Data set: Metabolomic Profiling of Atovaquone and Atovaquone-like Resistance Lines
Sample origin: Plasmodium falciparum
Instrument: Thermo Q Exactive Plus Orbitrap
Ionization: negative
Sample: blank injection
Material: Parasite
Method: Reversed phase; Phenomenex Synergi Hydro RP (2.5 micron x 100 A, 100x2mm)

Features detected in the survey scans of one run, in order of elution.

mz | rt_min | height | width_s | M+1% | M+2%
190.108 | 1.71 | 6.4e4 | 10 | - | -
278.009 | 1.74 | 1.6e5 | 7 | 7 | -
263.053 | 1.74 | 9.1e4 | 7 | - | -
211.082 | 1.75 | 2.0e5 | 7 | 8 | -
253.129 | 1.75 | 5.7e4 | 6 | - | -
116.921 | 1.78 | 6.2e4 | 3 | - | -
266.161 | 1.83 | 1.1e5 | 9 | - | -
196.074 | 1.83 | 5.5e4 | 7 | - | -
116.921 | 1.84 | 5.1e4 | 4 | - | -
177.077 | 1.89 | 1.5e5 | 7 | 7 | -
253.093 | 1.92 | 6.0e4 | 9 | - | -
116.921 | 1.94 | 5.1e4 | 5 | - | -
205.072 | 2.05 | 8.0e4 | 7 | - | -
116.921 | 2.12 | 6.1e4 | 7 | - | -
269.124 | 2.12 | 4.9e4 | 7 | - | -
179.014 | 2.13 | 6.7e4 | 93 | - | -
116.921 | 2.26 | 6.3e4 | 8 | - | -
154.928 | 2.27 | 7.1e4 | 171 | - | -
116.921 | 2.31 | 6.1e4 | 4 | - | -
116.921 | 2.41 | 6.4e4 | 4 | - | -
116.921 | 2.46 | 5.4e4 | 5 | - | -
266.161 | 2.47 | 6.6e4 | 5 | - | -
116.921 | 2.52 | 5.2e4 | 2 | - | -
116.921 | 2.59 | 7.1e4 | 12 | - | -
254.116 | 2.67 | 7.4e4 | 5 | - | -
180.066 | 2.69 | 5.4e4 | 9 | - | -
116.921 | 2.78 | 5.9e4 | 4 | - | -
116.921 | 2.81 | 7.7e4 | 5 | - | -
254.116 | 2.81 | 6.5e4 | 6 | - | -
116.921 | 2.95 | 5.6e4 | 5 | - | -
225.017 | 3.02 | 3.0e5 | 9 | - | -
310.963 | 3.03 | 7.5e4 | 10 | - | -
116.921 | 3.06 | 5.3e4 | 6 | - | -
116.921 | 3.12 | 5.6e4 | 4 | - | -
179.014 | 3.16 | 6.0e4 | 137 | - | -
336.119 | 3.20 | 1.2e5 | 7 | 13 | -
354.042 | 3.20 | 4.9e4 | 7 | - | -
116.920 | 3.21 | 6.2e4 | 4 | - | -
116.921 | 3.33 | 6.4e4 | 4 | - | -
336.119 | 3.44 | 6.0e4 | 8 | - | -
146.046 | 3.50 | 7.0e4 | 12 | - | -
116.921 | 3.51 | 5.9e4 | 6 | - | -
189.009 | 3.52 | 2.4e5 | 8 | 5 | 64
199.038 | 3.53 | 1.0e5 | 8 | - | -
116.921 | 3.67 | 7.3e4 | 4 | - | -
149.045 | 3.75 | 6.7e4 | 174 | - | -
88.048 | 3.82 | 2.9e5 | 219 | - | -
174.947 | 3.82 | 1.0e5 | 314 | - | -
118.927 | 3.83 | 3.1e5 | 249 | - | -
196.895 | 3.83 | 1.3e5 | 290 | - | -
220.996 | 4.07 | 6.8e4 | 164 | - | -
116.921 | 4.09 | 6.1e4 | 5 | - | -
193.108 | 4.14 | 8.1e4 | 8 | - | -
116.921 | 4.15 | 6.6e4 | 3 | - | -
181.010 | 4.25 | 2.5e5 | 272 | - | -
152.064 | 4.25 | 1.1e5 | 245 | - | -
160.937 | 4.25 | 7.0e4 | 322 | - | -
116.921 | 4.26 | 6.7e4 | 4 | - | -
99.926 | 4.36 | 6.4e4 | 134 | - | -
254.116 | 4.40 | 3.0e5 | 13 | 11 | -
241.026 | 4.40 | 2.3e5 | 15 | - | -
119.035 | 4.40 | 1.1e5 | 155 | - | -
317.012 | 4.40 | 1.0e5 | 15 | - | -
235.017 | 4.40 | 8.0e4 | 14 | - | -
252.981 | 4.40 | 6.0e4 | 13 | - | -
92.047 | 4.41 | 1.2e5 | 12 | - | -
297.070 | 4.44 | 2.6e5 | 9 | - | -
136.037 | 4.44 | 2.3e5 | 13 | - | -
236.966 | 4.44 | 1.9e5 | 14 | - | -
256.999 | 4.44 | 1.1e5 | 13 | - | -
139.045 | 4.44 | 9.8e4 | 13 | - | -
319.052 | 4.44 | 6.0e4 | 10 | - | -
119.030 | 4.44 | 5.9e4 | 13 | - | -
136.044 | 4.44 | 5.4e4 | 13 | - | -
276.958 | 4.45 | 2.5e5 | 15 | 12 | -
235.009 | 4.45 | 2.5e5 | 15 | - | -
194.999 | 4.45 | 1.5e5 | 15 | - | -
119.017 | 4.45 | 1.4e5 | 13 | - | -
146.979 | 4.45 | 1.0e5 | 13 | - | -
250.981 | 4.47 | 9.9e4 | 55 | - | -
309.994 | 4.47 | 6.7e4 | 13 | - | -
132.030 | 4.48 | 8.9e4 | 15 | - | -
116.921 | 4.49 | 8.8e4 | 4 | - | -
116.921 | 4.53 | 6.3e4 | 6 | - | -
89.024 | 4.55 | 2.0e5 | 160 | - | -
116.921 | 4.62 | 5.5e4 | 3 | - | -
116.921 | 4.67 | 7.5e4 | 8 | - | -
114.056 | 4.74 | 1.2e5 | 341 | - | -
116.921 | 4.88 | 6.6e4 | 4 | - | -
116.921 | 5.00 | 7.0e4 | 5 | - | -
116.921 | 5.19 | 6.7e4 | 6 | - | -
116.921 | 5.28 | 5.0e4 | 3 | - | -
140.995 | 5.41 | 9.1e4 | 312 | - | -
116.921 | 5.41 | 6.7e4 | 4 | - | -
183.005 | 5.50 | 1.3e5 | 314 | - | -
345.997 | 5.53 | 9.3e4 | 172 | - | -
260.975 | 5.55 | 5.8e4 | 116 | - | -
116.921 | 5.55 | 5.7e4 | 4 | - | -
285.945 | 5.55 | 5.4e4 | 137 | - | -
274.918 | 5.56 | 1.8e5 | 135 | 4 | -
256.846 | 5.56 | 9.7e4 | 238 | - | -
381.009 | 5.56 | 9.2e4 | 92 | - | -
289.882 | 5.56 | 6.2e4 | 238 | 15 | -
236.887 | 5.56 | 5.5e4 | 104 | - | -
198.931 | 5.57 | 2.7e5 | 340 | - | -
305.023 | 5.57 | 1.3e5 | 174 | - | -
245.034 | 5.57 | 7.2e4 | 350 | - | -
245.983 | 5.57 | 7.0e4 | 251 | - | -
331.981 | 5.57 | 6.3e4 | 161 | - | -
247.983 | 5.58 | 8.8e4 | 295 | - | -
299.960 | 5.61 | 5.9e4 | 133 | - | -
217.854 | 5.62 | 7.7e4 | 254 | - | -
116.921 | 5.65 | 6.0e4 | 8 | - | -
281.124 | 5.68 | 8.7e4 | 10 | - | -
174.934 | 5.71 | 7.9e4 | 273 | - | -
280.934 | 5.71 | 6.6e4 | 114 | - | -
118.927 | 5.78 | 2.6e5 | 4 | - | -
116.921 | 5.78 | 5.7e4 | 5 | - | -
118.927 | 5.86 | 2.6e5 | 7 | 4 | -
118.927 | 5.93 | 2.4e5 | 5 | - | -
225.933 | 5.93 | 5.5e4 | 150 | - | -
164.072 | 6.00 | 6.3e4 | 11 | - | -
216.854 | 6.02 | 3.2e5 | 268 | - | -
201.957 | 6.02 | 3.1e5 | 342 | 6 | -
118.927 | 6.02 | 2.6e5 | 84 | - | -
203.972 | 6.02 | 1.9e5 | 311 | - | -
174.887 | 6.02 | 1.2e5 | 123 | - | -
116.921 | 6.08 | 8.7e4 | 11 | - | -
118.933 | 6.08 | 8.6e4 | 301 | - | -
101.061 | 6.09 | 8.6e4 | 359 | - | -
116.921 | 6.13 | 7.8e4 | 3 | - | -
179.056 | 6.20 | 1.4e5 | 21 | 7 | -
116.921 | 6.26 | 9.4e4 | 9 | - | -
116.921 | 6.37 | 8.7e4 | 4 | - | -
236.105 | 6.40 | 6.5e4 | 8 | - | -
116.921 | 6.41 | 9.3e4 | 8 | - | -
281.124 | 6.43 | 6.2e4 | 12 | - | -
116.921 | 6.47 | 9.9e4 | 4 | - | -
134.047 | 6.51 | 1.2e5 | 473 | - | -
268.942 | 6.52 | 8.3e4 | 109 | - | -
121.031 | 6.56 | 5.6e4 | 13 | - | -
157.012 | 6.58 | 5.6e4 | 27 | - | -
156.944 | 6.59 | 1.3e5 | 338 | - | -
233.979 | 6.59 | 5.9e4 | 79 | - | -
116.921 | 6.62 | 1.2e5 | 13 | - | -
119.035 | 6.71 | 1.5e5 | 43 | - | -
116.921 | 6.75 | 1.2e5 | 5 | - | -
119.035 | 6.76 | 1.6e5 | 4 | - | -
281.124 | 6.76 | 6.9e4 | 6 | - | -
314.978 | 6.77 | 7.7e4 | 123 | - | -
230.980 | 6.78 | 6.0e4 | 80 | - | -
221.983 | 6.79 | 1.3e5 | 79 | - | -
134.865 | 6.79 | 5.6e4 | 54 | - | -
327.955 | 6.79 | 5.5e4 | 167 | - | -
119.035 | 6.83 | 1.6e5 | 6 | 5 | -
132.868 | 6.87 | 1.0e5 | 61 | - | -
116.921 | 6.89 | 1.4e5 | 4 | - | -
239.970 | 6.92 | 5.2e4 | 339 | - | -
285.255 | 6.93 | 1.0e5 | 15 | 16 | -
264.160 | 6.98 | 1.8e5 | 11 | 15 | -
324.182 | 6.98 | 7.0e4 | 8 | 17 | -
192.958 | 7.09 | 2.3e5 | 175 | - | -
188.129 | 7.09 | 1.2e5 | 28 | 10 | -
233.964 | 7.09 | 1.1e5 | 76 | - | -
274.962 | 7.12 | 5.1e4 | 45 | - | -
233.103 | 7.13 | 2.6e5 | 6 | 12 | -
116.972 | 7.13 | 2.0e5 | 175 | - | -
209.058 | 7.13 | 8.1e4 | 5 | - | -
219.087 | 7.14 | 1.9e5 | 6 | - | -
159.066 | 7.14 | 8.9e4 | 6 | - | -
176.093 | 7.15 | 1.2e5 | 87 | - | -
362.255 | 7.15 | 5.0e4 | 7 | - | -
370.133 | 7.19 | 1.7e5 | 5 | 15 | -
327.046 | 7.19 | 1.4e5 | 7 | - | -
231.135 | 7.19 | 1.0e5 | 4 | - | -
373.992 | 7.19 | 6.3e4 | 70 | - | -
229.192 | 7.19 | 5.7e4 | 7 | - | -
207.090 | 7.19 | 5.4e4 | 4 | - | -
303.233 | 7.20 | 1.6e5 | 16 | 14 | 66
142.051 | 7.20 | 5.0e4 | 188 | - | -
116.921 | 7.22 | 2.2e5 | 9 | - | -
232.119 | 7.23 | 3.2e5 | 17 | 11 | -
344.134 | 7.23 | 1.3e5 | 15 | - | -
316.979 | 7.23 | 1.2e5 | 177 | - | -
300.127 | 7.23 | 7.7e4 | 9 | - | -
343.145 | 7.23 | 7.4e4 | 7 | - | -
374.992 | 7.23 | 7.3e4 | 38 | - | -
300.009 | 7.23 | 5.0e4 | 67 | - | -
204.124 | 7.24 | 3.1e5 | 17 | 11 | -
290.214 | 7.24 | 1.3e5 | 11 | 16 | -
293.985 | 7.24 | 9.8e4 | 56 | - | -
280.185 | 7.24 | 6.9e4 | 9 | - | -
208.074 | 7.24 | 6.7e4 | 14 | - | -
203.092 | 7.24 | 6.1e4 | 26 | - | -
265.990 | 7.24 | 5.3e4 | 56 | - | -
326.106 | 7.24 | 5.1e4 | 9 | - | -
296.187 | 7.28 | 1.5e5 | 6 | 16 | -
122.033 | 7.28 | 1.3e5 | 232 | - | -
194.955 | 7.28 | 7.8e4 | 46 | - | -
185.043 | 7.29 | 9.1e4 | 34 | - | -
224.096 | 7.31 | 6.4e4 | 15 | - | -
247.119 | 7.31 | 5.7e4 | 9 | - | -
121.031 | 7.33 | 1.1e5 | 71 | - | -
223.979 | 7.33 | 7.3e4 | 23 | - | -
288.218 | 7.33 | 7.1e4 | 6 | - | -
118.969 | 7.33 | 6.6e4 | 105 | - | -
190.077 | 7.33 | 5.6e4 | 5 | - | -
340.122 | 7.33 | 5.1e4 | 6 | - | -
191.073 | 7.34 | 2.0e5 | 12 | - | -
251.974 | 7.34 | 1.7e5 | 61 | - | -
153.103 | 7.34 | 1.2e5 | 6 | - | -
370.133 | 7.34 | 1.1e5 | 4 | - | -
209.963 | 7.34 | 1.1e5 | 29 | - | -
231.978 | 7.34 | 9.2e4 | 77 | - | -
221.103 | 7.34 | 8.0e4 | 19 | - | -
218.103 | 7.34 | 7.1e4 | 18 | - | -
105.017 | 7.34 | 6.5e4 | 35 | - | -
376.270 | 7.34 | 5.2e4 | 9 | - | -
161.935 | 7.38 | 1.1e5 | 48 | 11 | -
210.090 | 7.38 | 7.3e4 | 6 | - | -
210.931 | 7.38 | 6.2e4 | 177 | - | -
174.113 | 7.39 | 3.1e5 | 15 | 10 | -
234.134 | 7.39 | 1.5e5 | 14 | 14 | -
204.942 | 7.40 | 6.6e4 | 14 | - | -
299.234 | 7.40 | 6.3e4 | 9 | - | -
272.187 | 7.41 | 1.0e5 | 57 | 16 | -
354.138 | 7.42 | 2.3e5 | 6 | 11 | -
290.197 | 7.44 | 9.5e4 | 17 | - | -
344.244 | 7.44 | 6.5e4 | 11 | - | -
162.043 | 7.45 | 5.6e4 | 9 | - | -
275.198 | 7.47 | 3.4e5 | 6 | 13 | -
163.039 | 7.47 | 1.1e5 | 10 | - | -
157.009 | 7.47 | 7.8e4 | 4 | - | -
96.960 | 7.47 | 5.6e4 | 4 | - | -
282.171 | 7.47 | 5.0e4 | 4 | - | -
109.008 | 7.48 | 3.3e5 | 9 | 15 | 94
129.015 | 7.48 | 3.0e5 | 8 | - | -
131.010 | 7.48 | 3.0e5 | 6 | - | -
273.218 | 7.48 | 2.9e5 | 5 | 16 | -
280.239 | 7.48 | 2.8e5 | 5 | 19 | -
296.187 | 7.48 | 2.8e5 | 5 | 15 | -
154.015 | 7.48 | 1.8e5 | 16 | - | -
130.014 | 7.48 | 1.6e5 | 6 | - | -
128.018 | 7.48 | 1.5e5 | 7 | - | -
175.017 | 7.48 | 1.4e5 | 7 | - | -
110.008 | 7.48 | 1.4e5 | 6 | - | -
157.007 | 7.48 | 1.2e5 | 6 | - | -
174.021 | 7.48 | 1.1e5 | 6 | - | -
144.974 | 7.48 | 9.2e4 | 9 | - | -
259.202 | 7.48 | 6.3e4 | 5 | - | -
106.016 | 7.48 | 6.2e4 | 9 | - | -
351.263 | 7.48 | 5.4e4 | 5 | - | -
173.022 | 7.48 | 5.0e4 | 24 | - | -
85.008 | 7.49 | 3.6e5 | 9 | - | -
265.169 | 7.49 | 3.2e5 | 14 | - | -
368.153 | 7.49 | 2.0e5 | 7 | - | -
137.043 | 7.49 | 1.9e5 | 9 | - | -
139.038 | 7.49 | 1.6e5 | 27 | - | -
108.012 | 7.49 | 1.5e5 | 9 | - | -
107.013 | 7.49 | 1.3e5 | 10 | - | -
249.174 | 7.49 | 1.2e5 | 5 | - | -
218.103 | 7.49 | 1.1e5 | 9 | - | -
156.010 | 7.49 | 1.0e5 | 6 | - | -
267.166 | 7.49 | 9.9e4 | 12 | - | -
205.072 | 7.49 | 8.8e4 | 6 | - | -
164.038 | 7.49 | 8.7e4 | 16 | - | -
328.122 | 7.49 | 8.6e4 | 6 | - | -
196.995 | 7.49 | 8.2e4 | 9 | - | -
286.158 | 7.49 | 7.2e4 | 9 | - | -
196.992 | 7.49 | 6.8e4 | 10 | - | -
98.972 | 7.49 | 6.2e4 | 8 | - | -
176.016 | 7.49 | 5.6e4 | 15 | - | -
310.112 | 7.49 | 5.4e4 | 5 | - | -
117.036 | 7.50 | 3.5e5 | 9 | - | -
125.023 | 7.50 | 2.3e5 | 9 | - | -
165.035 | 7.50 | 2.0e5 | 13 | - | -
221.103 | 7.50 | 1.6e5 | 9 | - | -
152.019 | 7.50 | 1.4e5 | 28 | - | -
177.013 | 7.50 | 8.9e4 | 7 | - | -
118.036 | 7.50 | 8.1e4 | 11 | - | -
389.302 | 7.50 | 6.4e4 | 7 | - | -
141.033 | 7.50 | 5.7e4 | 12 | - | -
141.982 | 7.50 | 5.1e4 | 9 | - | -
346.092 | 7.50 | 5.0e4 | 8 | - | -
202.145 | 7.51 | 1.3e5 | 30 | - | -
110.987 | 7.51 | 5.3e4 | 8 | - | -
119.032 | 7.52 | 3.7e5 | 12 | 7 | -
149.042 | 7.52 | 3.4e5 | 10 | - | -
175.097 | 7.52 | 2.9e5 | 10 | 8 | -
162.931 | 7.52 | 2.6e5 | 81 | - | -
125.003 | 7.52 | 2.1e5 | 8 | - | -
153.015 | 7.52 | 2.1e5 | 28 | - | -
142.979 | 7.52 | 1.9e5 | 9 | - | -
164.927 | 7.52 | 1.7e5 | 38 | - | -
158.893 | 7.52 | 1.2e5 | 38 | - | -
202.903 | 7.52 | 1.1e5 | 28 | - | -
156.997 | 7.52 | 9.8e4 | 8 | - | -
194.988 | 7.52 | 9.0e4 | 9 | - | -
116.040 | 7.52 | 7.9e4 | 9 | - | -
209.041 | 7.52 | 7.9e4 | 10 | - | -
229.048 | 7.52 | 7.8e4 | 5 | - | -
224.905 | 7.52 | 7.5e4 | 9 | - | -
176.909 | 7.52 | 7.4e4 | 35 | - | -
140.977 | 7.52 | 7.1e4 | 12 | - | -
203.904 | 7.52 | 6.7e4 | 38 | - | -
124.026 | 7.52 | 6.6e4 | 10 | - | -
223.906 | 7.52 | 6.4e4 | 10 | - | -
105.019 | 7.52 | 5.7e4 | 6 | - | -
162.893 | 7.53 | 3.3e5 | 38 | - | -
159.894 | 7.53 | 2.4e5 | 38 | - | -
160.893 | 7.53 | 2.3e5 | 38 | - | -
164.957 | 7.53 | 2.2e5 | 9 | - | -
156.895 | 7.53 | 2.1e5 | 38 | - | -
204.124 | 7.53 | 1.7e5 | 7 | - | -
204.904 | 7.53 | 1.7e5 | 27 | - | -
122.033 | 7.53 | 1.6e5 | 7 | - | -
161.894 | 7.53 | 1.3e5 | 38 | - | -
194.946 | 7.53 | 1.1e5 | 16 | - | -
140.986 | 7.53 | 9.3e4 | 10 | - | -
220.907 | 7.53 | 6.7e4 | 10 | - | -
216.928 | 7.53 | 6.6e4 | 12 | - | -
124.006 | 7.53 | 5.4e4 | 8 | - | -
170.007 | 7.53 | 5.4e4 | 8 | - | -
183.005 | 7.54 | 1.8e5 | 8 | - | -
145.009 | 7.54 | 1.7e5 | 8 | - | -
164.895 | 7.54 | 1.3e5 | 38 | - | -
226.906 | 7.54 | 1.0e5 | 10 | - | -
127.019 | 7.54 | 7.9e4 | 10 | - | -
234.872 | 7.54 | 5.3e4 | 7 | - | -
157.012 | 7.55 | 2.1e5 | 8 | - | -
222.999 | 7.55 | 1.4e5 | 7 | - | -
120.931 | 7.55 | 1.1e5 | 18 | - | -
118.924 | 7.55 | 9.3e4 | 21 | - | -
168.989 | 7.55 | 7.9e4 | 7 | - | -
276.940 | 7.55 | 6.6e4 | 9 | - | -
238.870 | 7.55 | 6.0e4 | 7 | - | -
174.908 | 7.56 | 5.7e4 | 19 | - | -
237.871 | 7.56 | 5.6e4 | 9 | - | -
251.051 | 7.56 | 5.5e4 | 8 | - | -
246.960 | 7.56 | 5.3e4 | 8 | - | -
276.992 | 7.56 | 4.9e4 | 8 | - | -
260.975 | 7.57 | 1.5e5 | 8 | - | -
133.014 | 7.57 | 9.8e4 | 46 | - | -
240.871 | 7.57 | 8.1e4 | 8 | - | -
265.008 | 7.57 | 7.8e4 | 6 | - | -
141.005 | 7.57 | 5.5e4 | 10 | - | -
198.905 | 7.58 | 1.0e5 | 44 | - | -
200.904 | 7.59 | 6.4e4 | 35 | - | -
236.930 | 7.60 | 5.2e4 | 37 | - | -
208.074 | 7.62 | 2.1e5 | 13 | - | -
322.171 | 7.62 | 1.0e5 | 12 | - | -
180.080 | 7.62 | 6.3e4 | 16 | - | -
132.946 | 7.63 | 2.4e5 | 7 | - | -
153.868 | 7.63 | 2.3e5 | 8 | - | -
155.866 | 7.63 | 1.6e5 | 8 | - | -
178.858 | 7.63 | 1.1e5 | 3 | - | -
250.158 | 7.63 | 7.3e4 | 8 | - | -
197.058 | 7.63 | 6.4e4 | 11 | - | -
137.892 | 7.63 | 6.3e4 | 7 | - | -
264.173 | 7.63 | 5.5e4 | 7 | - | -
256.160 | 7.64 | 3.1e5 | 5 | 13 | 68
135.895 | 7.64 | 1.8e5 | 7 | - | -
168.914 | 7.64 | 1.6e5 | 5 | - | -
127.017 | 7.64 | 1.5e5 | 7 | - | -
199.805 | 7.64 | 1.5e5 | 6 | - | -
188.963 | 7.64 | 1.4e5 | 20 | - | -
162.842 | 7.64 | 1.3e5 | 4 | - | -
174.861 | 7.64 | 1.2e5 | 6 | - | -
177.860 | 7.64 | 1.1e5 | 5 | - | -
272.155 | 7.64 | 1.1e5 | 7 | - | -
272.137 | 7.64 | 1.0e5 | 5 | - | -
132.900 | 7.64 | 9.3e4 | 6 | - | -
178.943 | 7.64 | 9.2e4 | 9 | - | -
214.113 | 7.64 | 8.6e4 | 4 | - | -
96.922 | 7.64 | 7.5e4 | 6 | - | -
206.906 | 7.64 | 7.4e4 | 17 | - | -
182.861 | 7.64 | 7.1e4 | 5 | - | -
399.948 | 7.64 | 6.8e4 | 5 | - | -
154.869 | 7.64 | 6.2e4 | 5 | - | -
204.092 | 7.64 | 6.2e4 | 4 | - | -
216.110 | 7.64 | 6.2e4 | 5 | - | -
168.043 | 7.64 | 6.1e4 | 9 | - | -
209.058 | 7.64 | 6.1e4 | 19 | - | -
156.043 | 7.64 | 6.1e4 | 12 | - | -
146.867 | 7.64 | 6.0e4 | 4 | - | -
152.884 | 7.64 | 5.7e4 | 5 | - | -
162.839 | 7.64 | 5.4e4 | 4 | - | -
284.155 | 7.65 | 3.6e5 | 7 | 15 | 70
197.808 | 7.65 | 3.4e5 | 5 | - | -
216.093 | 7.65 | 3.0e5 | 6 | 8 | 72
195.811 | 7.65 | 2.5e5 | 6 | - | -
210.931 | 7.65 | 2.0e5 | 8 | - | -
180.859 | 7.65 | 1.9e5 | 5 | - | -
270.140 | 7.65 | 1.7e5 | 5 | - | -
213.071 | 7.65 | 1.5e5 | 11 | - | -
156.925 | 7.65 | 1.5e5 | 11 | - | -
164.839 | 7.65 | 1.3e5 | 4 | - | -
248.142 | 7.65 | 1.1e5 | 9 | - | -
170.911 | 7.65 | 1.1e5 | 6 | - | -
179.860 | 7.65 | 7.8e4 | 5 | - | -
